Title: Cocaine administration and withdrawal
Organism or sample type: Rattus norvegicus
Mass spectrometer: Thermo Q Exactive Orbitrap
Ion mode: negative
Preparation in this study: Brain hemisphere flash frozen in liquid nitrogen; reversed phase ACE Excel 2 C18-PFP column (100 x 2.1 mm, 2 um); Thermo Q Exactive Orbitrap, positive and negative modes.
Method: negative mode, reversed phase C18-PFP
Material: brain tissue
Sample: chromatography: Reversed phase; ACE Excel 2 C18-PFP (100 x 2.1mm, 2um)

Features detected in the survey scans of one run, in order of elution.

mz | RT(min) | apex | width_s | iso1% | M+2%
350.1 | 4.80 | 7.7e3 | 2 | - | -
444.2 | 4.80 | 5.9e3 | 4 | - | -
428.2 | 4.82 | 3.3e4 | 2 | 28 | -
505.7 | 4.82 | 1.5e4 | 3 | - | -
534.1 | 4.82 | 1.5e4 | 2 | - | -
511.8 | 4.82 | 1.4e4 | 2 | - | -
402.2 | 4.82 | 1.2e4 | 3 | - | -
209.1 | 4.82 | 1.2e4 | 4 | - | -
477.2 | 4.82 | 8.3e3 | 3 | 44 | -
513.1 | 4.82 | 6.7e3 | 2 | - | -
394.2 | 4.82 | 6.0e3 | 3 | - | -
832.3 | 4.82 | 5.8e3 | 4 | - | -
907.5 | 4.82 | 5.8e3 | 2 | - | -
500.2 | 4.82 | 5.7e3 | 3 | - | -
405.5 | 4.83 | 2.6e4 | 2 | - | -
317.2 | 4.83 | 9.5e3 | 2 | - | -
316.5 | 4.83 | 6.0e3 | 6 | - | -
369.3 | 4.83 | 5.9e3 | 2 | - | -
379.3 | 4.84 | 1.2e4 | 4 | - | -
327.3 | 4.84 | 9.0e3 | 3 | - | -
914.2 | 4.84 | 5.7e3 | 3 | - | -
345.5 | 4.84 | 3.3e4 | 2 | 18 | -
344.5 | 4.84 | 2.6e4 | 2 | - | -
343.5 | 4.84 | 1.6e4 | 2 | - | -
342.5 | 4.84 | 1.0e4 | 2 | - | -
341.4 | 4.84 | 7.3e3 | 2 | - | -
857.5 | 4.85 | 1.2e4 | 4 | - | -
452.3 | 4.85 | 6.6e3 | 3 | - | -
213.1 | 4.86 | 4.0e4 | 2 | 16 | -
857.1 | 4.86 | 3.8e4 | 3 | - | -
335.2 | 4.86 | 3.2e4 | 2 | 33 | -
243.2 | 4.86 | 1.6e4 | 3 | - | -
325.2 | 4.86 | 1.2e4 | 2 | - | -
563.3 | 4.86 | 7.7e3 | 2 | 42 | -
270.2 | 4.86 | 6.3e3 | 2 | - | -
440.7 | 4.86 | 5.6e3 | 5 | - | -
156.2 | 4.87 | 3.0e4 | 2 | - | -
337.3 | 4.87 | 1.8e4 | 2 | 33 | -
693.5 | 4.87 | 1.7e4 | 2 | - | -
441.2 | 4.87 | 9.1e3 | 3 | - | -
